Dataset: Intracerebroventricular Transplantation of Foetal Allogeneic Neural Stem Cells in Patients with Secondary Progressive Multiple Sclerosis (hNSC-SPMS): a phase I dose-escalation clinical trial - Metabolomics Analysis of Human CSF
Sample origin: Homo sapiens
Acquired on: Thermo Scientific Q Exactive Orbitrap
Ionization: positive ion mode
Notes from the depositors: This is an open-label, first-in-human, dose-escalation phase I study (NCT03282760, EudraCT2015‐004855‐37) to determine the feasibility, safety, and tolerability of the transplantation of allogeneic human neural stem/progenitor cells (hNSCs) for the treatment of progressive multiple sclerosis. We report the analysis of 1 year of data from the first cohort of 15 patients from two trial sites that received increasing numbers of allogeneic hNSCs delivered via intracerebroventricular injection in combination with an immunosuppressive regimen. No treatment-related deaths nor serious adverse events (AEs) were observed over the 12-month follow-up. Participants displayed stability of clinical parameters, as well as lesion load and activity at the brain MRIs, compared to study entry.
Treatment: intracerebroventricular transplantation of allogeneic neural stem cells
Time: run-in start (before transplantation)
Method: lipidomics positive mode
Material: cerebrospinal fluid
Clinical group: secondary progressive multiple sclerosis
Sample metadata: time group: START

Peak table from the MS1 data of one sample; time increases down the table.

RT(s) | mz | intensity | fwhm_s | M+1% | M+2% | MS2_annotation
10 | 132.0768 | 3.5e6 | 4 | - | - |
10 | 162.1124 | 2.0e6 | 4 | - | - | C7H16NO3+
10 | 198.0971 | 1.2e6 | 6 | - | - |
10 | 147.0763 | 1.2e6 | 5 | - | - | Glutamine, C5H10N2O3 [M+H]+
10 | 130.0499 | 1.0e6 | 6 | - | - |
10 | 164.9205 | 3.2e5 | 9 | - | - |
12 | 191.0403 | 3.4e6 | 14 | - | - |
12 | 204.1230 | 8.0e5 | 9 | - | - |
12 | 666.5248 | 5.4e5 | 4 | - | - |
12 | 241.1546 | 3.9e5 | 9 | - | - |
12 | 229.1547 | 3.6e5 | 9 | - | - |
12 | 632.6113 | 2.7e5 | 7 | - | - |
12 | 722.4863 | 2.7e5 | 7 | - | - |
13 | 236.8835 | 4.8e5 | 12 | - | - |
13 | 238.8547 | 3.9e5 | 11 | - | - |
13 | 354.7719 | 3.9e5 | 9 | - | - |
13 | 411.0936 | 3.8e5 | 21 | - | - |
13 | 378.8164 | 3.7e5 | 11 | - | - |
13 | 260.9021 | 3.5e5 | 12 | - | - |
13 | 296.8134 | 2.7e5 | 9 | - | - |
14 | 485.1126 | 1.1e6 | 21 | 36 | - |
14 | 178.8990 | 5.4e5 | 12 | - | - |
14 | 236.8577 | 4.6e5 | 10 | - | - |
14 | 400.8638 | 3.5e5 | 12 | - | - |
14 | 304.8264 | 3.2e5 | 14 | - | - |
14 | 302.8293 | 3.2e5 | 12 | - | - |
14 | 180.8961 | 3.1e5 | 12 | - | - |
14 | 412.7305 | 2.9e5 | 9 | - | - |
14 | 376.8193 | 2.6e5 | 11 | - | - |
14 | 524.7941 | 2.5e5 | 10 | - | - |
17 | 278.8682 | 2.0e6 | 10 | - | - |
17 | 396.7825 | 1.8e6 | 10 | - | - |
17 | 280.8652 | 1.8e6 | 10 | - | - |
17 | 162.1125 | 1.7e6 | 4 | - | - |
17 | 478.7857 | 1.4e6 | 10 | - | - |
17 | 454.7410 | 1.2e6 | 10 | - | - |
17 | 398.7795 | 1.1e6 | 10 | - | - |
17 | 394.7854 | 1.1e6 | 10 | - | - |
17 | 338.8239 | 1.1e6 | 10 | - | - |
17 | 536.7444 | 9.9e5 | 10 | - | - |
17 | 383.1159 | 9.2e5 | 10 | - | - |
17 | 456.7381 | 9.2e5 | 9 | - | - |
17 | 480.7827 | 8.6e5 | 10 | - | - |
17 | 476.7887 | 8.5e5 | 10 | - | - |
17 | 336.8267 | 8.0e5 | 10 | - | - |
17 | 538.7414 | 7.8e5 | 10 | - | - |
17 | 512.6999 | 7.5e5 | 9 | - | - |
17 | 514.6969 | 7.4e5 | 10 | - | - |
17 | 594.7028 | 6.4e5 | 10 | - | - |
17 | 452.7440 | 6.3e5 | 10 | - | - |
17 | 282.8622 | 5.9e5 | 10 | - | - |
17 | 596.6998 | 5.9e5 | 10 | - | - |
17 | 572.6554 | 5.7e5 | 9 | - | - |
17 | 272.7946 | 5.4e5 | 9 | - | - |
17 | 570.6585 | 5.3e5 | 5 | - | - |
17 | 534.7472 | 5.3e5 | 10 | - | - |
17 | 340.8209 | 5.2e5 | 10 | - | - |
17 | 676.7058 | 5.1e5 | 9 | - | - |
17 | 616.7503 | 4.6e5 | 10 | - | - |
17 | 654.6585 | 4.1e5 | 9 | - | - |
17 | 516.6940 | 4.1e5 | 7 | - | - |
17 | 270.7976 | 3.9e5 | 9 | - | - |
17 | 458.7351 | 3.9e5 | 9 | - | - |
17 | 400.7765 | 3.8e5 | 9 | - | - |
17 | 652.6615 | 3.7e5 | 9 | - | - |
17 | 448.6676 | 3.7e5 | 7 | - | - |
17 | 446.6706 | 3.4e5 | 7 | - | - |
17 | 574.6525 | 3.4e5 | 7 | - | - |
17 | 734.6645 | 3.3e5 | 7 | - | - |
17 | 510.7029 | 3.2e5 | 9 | - | - |
17 | 592.7059 | 3.2e5 | 9 | - | - |
17 | 506.6265 | 3.1e5 | 7 | - | - |
17 | 598.6968 | 2.9e5 | 9 | - | - |
17 | 310.8757 | 2.9e5 | 9 | - | - |
17 | 274.7917 | 2.8e5 | 7 | - | - |
17 | 308.8787 | 2.8e5 | 9 | - | - |
17 | 656.6556 | 2.6e5 | 9 | - | - |
17 | 388.7118 | 2.6e5 | 7 | - | - |
18 | 203.0526 | 8.8e6 | 12 | 7 | - |
18 | 220.9096 | 6.8e6 | 10 | - | - |
18 | 222.9066 | 4.4e6 | 10 | - | - |
18 | 442.8743 | 3.4e6 | 11 | 6 | 95 |
18 | 420.8268 | 2.7e6 | 10 | - | - |
18 | 418.8298 | 2.3e6 | 10 | - | - |
18 | 524.8777 | 2.0e6 | 11 | 11 | 97 |
18 | 502.8300 | 1.8e6 | 11 | - | - |
18 | 302.9126 | 1.6e6 | 11 | - | - |
18 | 500.8330 | 1.5e6 | 10 | - | - |
18 | 584.8331 | 1.5e6 | 11 | - | - |
18 | 362.8682 | 1.4e6 | 10 | - | - |
18 | 422.8239 | 1.3e6 | 10 | - | - |
18 | 360.8711 | 1.3e6 | 11 | - | - |
18 | 582.8361 | 1.2e6 | 11 | - | - |
18 | 560.7888 | 1.2e6 | 10 | - | - |
18 | 666.8360 | 1.2e6 | 11 | - | - |
18 | 446.8683 | 1.1e6 | 11 | - | - |
18 | 642.7917 | 1.1e6 | 10 | - | - |
18 | 162.9509 | 9.9e5 | 12 | - | - |
18 | 304.9097 | 9.4e5 | 11 | - | - |
18 | 618.7473 | 9.4e5 | 10 | - | - |
